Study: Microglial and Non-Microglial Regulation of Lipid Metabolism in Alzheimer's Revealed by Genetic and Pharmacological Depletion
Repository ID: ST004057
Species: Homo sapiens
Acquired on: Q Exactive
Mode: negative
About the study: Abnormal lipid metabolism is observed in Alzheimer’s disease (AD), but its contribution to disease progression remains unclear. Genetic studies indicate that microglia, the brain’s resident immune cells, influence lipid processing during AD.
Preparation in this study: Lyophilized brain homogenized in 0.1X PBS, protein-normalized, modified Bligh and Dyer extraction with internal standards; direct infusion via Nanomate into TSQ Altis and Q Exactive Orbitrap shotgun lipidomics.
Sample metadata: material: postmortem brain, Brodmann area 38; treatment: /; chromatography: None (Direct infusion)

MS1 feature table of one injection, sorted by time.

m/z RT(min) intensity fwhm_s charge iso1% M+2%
889.555 0.32 2.4e4 10 - - -
760.981 0.33 3.4e4 16 - - -
826.551 0.33 3.3e4 6 - - -
617.366 0.33 3.1e4 12 - - -
699.472 0.33 3.1e4 12 - - -
740.494 0.33 1.8e4 7 - - -
587.496 0.34 5.1e4 8 - - -
752.554 0.34 4.7e4 5 - - -
582.278 0.34 4.6e4 18 - - -
572.476 0.34 4.4e4 12 - - -
565.515 0.34 4.1e4 9 - - -
722.464 0.34 3.9e4 4 - - -
791.550 0.34 3.4e4 7 - - -
823.559 0.34 3.4e4 6 - - -
701.525 0.34 3.2e4 15 - - -
775.929 0.34 3.1e4 9 - - -
774.500 0.34 2.7e4 4 - - -
792.510 0.34 2.6e4 5 - - -
743.536 0.34 2.5e4 4 - - -
767.558 0.34 2.4e4 21 - - -
652.341 0.34 2.1e4 9 - - -
864.531 0.34 2.0e4 3 - - -
626.522 0.34 1.8e4 4 - - -
569.127 0.34 1.8e4 5 - - -
868.557 0.34 1.7e4 6 - - -
820.557 0.35 3.6e4 4 - - -
879.599 0.35 3.4e4 18 - - -
793.592 0.35 2.4e4 15 - - -
768.507 0.35 2.3e4 11 - - -
848.501 0.35 2.2e4 15 - - -
800.516 0.35 2.0e4 5 - - -
797.509 0.36 1.7e4 10 - - -
856.503 0.37 4.9e4 4 - - -
629.541 0.37 4.2e4 5 - - -
904.645 0.37 4.0e4 13 - - -
874.600 0.37 3.5e4 5 - - -
827.556 0.37 2.7e4 6 - - -
581.868 0.37 2.4e4 16 - - -
903.537 0.37 2.0e4 9 - - -
613.418 0.37 1.7e4 3 - - -
606.875 0.37 5.3e4 6 - - -
786.559 0.37 5.2e4 12 - - -
792.524 0.37 5.1e4 3 - - -
605.868 0.37 4.6e4 6 - - -
660.548 0.37 4.6e4 18 - - -
846.543 0.37 4.3e4 6 - - -
558.309 0.37 2.7e4 5 - - -
946.484 0.37 2.6e4 7 - - -
682.441 0.37 2.4e4 4 - - -
740.421 0.37 2.1e4 9 - - -
854.547 0.38 1.5e4 3 - - -
780.524 0.41 3.4e4 4 - - -
753.989 0.41 2.6e4 3 - - -
783.531 0.42 3.4e4 12 - - -
699.472 0.42 3.4e4 5 - - -
564.334 0.42 2.7e4 3 - - -
635.412 0.42 2.3e4 3 - - -
973.830 0.42 1.6e4 3 - - -
620.915 0.43 5.5e4 19 - - -
775.525 0.43 4.9e4 18 - - -
863.651 0.43 1.9e4 6 - - -
918.654 0.43 1.7e4 3 - - -
793.528 0.44 3.5e4 21 - - -
845.639 0.44 2.4e4 9 - - -
581.366 0.44 4.1e4 13 - - -
728.554 0.44 3.5e4 9 - - -
723.491 0.44 3.4e4 12 - - -
793.551 0.45 4.4e4 20 - - -
740.508 0.45 3.8e4 13 - - -
596.351 0.45 3.1e4 23 - - -
875.921 0.45 2.6e4 3 - - -
676.943 0.45 2.5e4 8 - - -
852.525 0.45 2.5e4 4 - - -
932.468 0.45 2.3e4 7 - - -
810.557 0.46 5.7e4 18 - - -
889.555 0.46 3.0e4 7 - - -
558.278 0.46 2.2e4 23 - - -
782.528 0.47 5.8e4 30 - - -
606.875 0.47 5.6e4 6 - - -
618.373 0.47 5.4e4 7 - - -
876.616 0.47 4.4e4 12 - - -
617.365 0.47 4.4e4 11 - - -
699.974 0.47 4.0e4 20 - - -
588.488 0.47 3.3e4 13 - - -
821.546 0.47 3.2e4 39 - - -
683.465 0.47 3.1e4 10 - - -
979.557 0.47 3.0e4 5 - - -
724.426 0.47 3.0e4 19 - - -
773.547 0.47 2.7e4 7 - - -
604.860 0.47 2.7e4 5 - - -
557.315 0.47 2.6e4 11 - - -
944.504 0.47 2.4e4 10 - - -
755.535 0.47 2.4e4 5 - - -
775.929 0.47 2.2e4 5 - - -
902.493 0.47 2.1e4 3 - - -
643.428 0.47 2.0e4 7 - - -
780.576 0.47 1.8e4 3 - - -
807.495 0.48 5.5e4 17 - - -
643.549 0.48 4.9e4 17 - - -
915.490 0.48 4.5e4 12 - - -
840.527 0.48 4.5e4 21 - - -
580.358 0.48 4.4e4 7 2 56 -
766.390 0.48 4.3e4 12 - - -
914.495 0.48 4.2e4 17 - - -
781.528 0.48 4.2e4 14 - - -
616.358 0.48 3.8e4 5 - - -
886.500 0.48 3.8e4 18 - - -
695.408 0.48 3.8e4 8 - - -
982.514 0.48 3.6e4 12 - - -
601.492 0.48 3.6e4 16 - - -
852.497 0.48 3.2e4 7 - - -
817.496 0.48 3.1e4 10 - - -
995.552 0.48 3.0e4 6 - - -
684.535 0.48 2.5e4 6 - - -
558.328 0.48 2.4e4 9 - - -
658.439 0.49 4.8e4 13 1 43 -
943.796 0.49 4.8e4 17 - - -
824.570 0.49 3.8e4 7 - - -
699.490 0.49 3.8e4 8 - - -
861.634 0.49 2.7e4 14 - - -
826.933 0.49 2.3e4 8 - - -
710.966 0.50 5.5e4 15 - - -
582.278 0.50 5.1e4 13 - - -
821.528 0.50 4.8e4 15 - - -
716.517 0.50 4.8e4 21 - - -
678.459 0.50 4.4e4 7 - - -
793.495 0.50 3.9e4 12 - - -
771.528 0.50 3.8e4 13 - - -
779.536 0.50 3.0e4 9 - - -
874.501 0.50 2.9e4 8 - - -
901.619 0.50 2.7e4 9 - - -
613.381 0.50 2.4e4 19 - - -
880.527 0.50 2.1e4 13 - - -
652.340 0.50 2.1e4 7 - - -
848.502 0.50 2.0e4 3 - - -
912.516 0.50 1.9e4 9 - - -
605.868 0.51 5.3e4 12 - - -
810.554 0.51 5.0e4 8 - - -
552.268 0.51 4.5e4 15 - - -
880.489 0.51 4.4e4 18 - - -
907.526 0.51 4.4e4 10 - - -
827.512 0.51 4.3e4 12 - - -
776.516 0.51 3.8e4 15 - - -
602.514 0.51 3.6e4 16 - - -
745.552 0.51 3.3e4 8 - - -
739.434 0.51 3.2e4 5 - - -
594.957 0.51 2.7e4 11 - - -
750.476 0.51 2.3e4 12 - - -
843.587 0.51 4.6e4 21 - - -
844.636 0.51 4.4e4 22 - - -
712.435 0.51 4.0e4 19 - - -
751.522 0.51 3.4e4 9 - - -
807.567 0.51 2.8e4 4 - - -
792.381 0.51 2.7e4 4 - - -
617.867 0.51 2.6e4 16 - - -
700.981 0.51 2.3e4 7 - - -
925.802 0.51 2.3e4 3 - - -
674.361 0.52 5.0e4 19 - - -
842.540 0.52 4.2e4 12 - - -
847.525 0.52 4.1e4 15 - - -
892.922 0.52 4.1e4 13 - - -
860.934 0.52 3.6e4 13 - - -
982.835 0.52 3.5e4 6 - - -
717.520 0.52 3.0e4 9 - - -
714.392 0.52 2.4e4 4 - - -
682.440 0.52 2.2e4 4 - - -
593.366 0.53 5.1e4 13 - - -
792.524 0.54 5.2e4 13 - - -
678.398 0.54 5.1e4 6 - - -
811.562 0.54 4.8e4 13 - - -
592.860 0.54 3.6e4 11 - - -
786.558 0.55 5.5e4 8 - - -
753.487 0.56 3.0e4 6 2 117 -
558.309 0.56 2.9e4 12 - - -
797.509 0.56 1.8e4 5 - - -
846.521 0.57 5.3e4 18 - - -
845.559 0.57 3.8e4 23 - - -
624.948 0.57 3.0e4 4 - - -
903.536 0.57 2.9e4 4 - - -
578.296 0.57 2.9e4 3 - - -
573.325 0.57 2.9e4 12 - - -
636.346 0.57 2.8e4 23 - - -
821.560 0.57 2.8e4 4 - - -
918.654 0.57 2.2e4 5 - - -
755.535 0.57 2.1e4 6 - - -
834.563 0.58 5.0e4 5 - - -
752.506 0.58 4.2e4 4 - - -
718.460 0.58 3.8e4 9 - - -
892.479 0.58 3.7e4 2 - - -
842.926 0.58 3.0e4 17 - - -
970.931 0.58 2.6e4 14 - - -
863.650 0.58 2.5e4 3 - - -
673.548 0.58 1.8e4 5 - - -
760.480 0.58 5.7e4 9 - - -
758.491 0.58 5.6e4 8 - - -
806.564 0.58 5.6e4 12 - - -
592.358 0.58 5.6e4 13 - - -
607.381 0.58 5.4e4 9 - - -
908.633 0.58 5.4e4 24 - - -
594.876 0.58 5.3e4 17 - - -
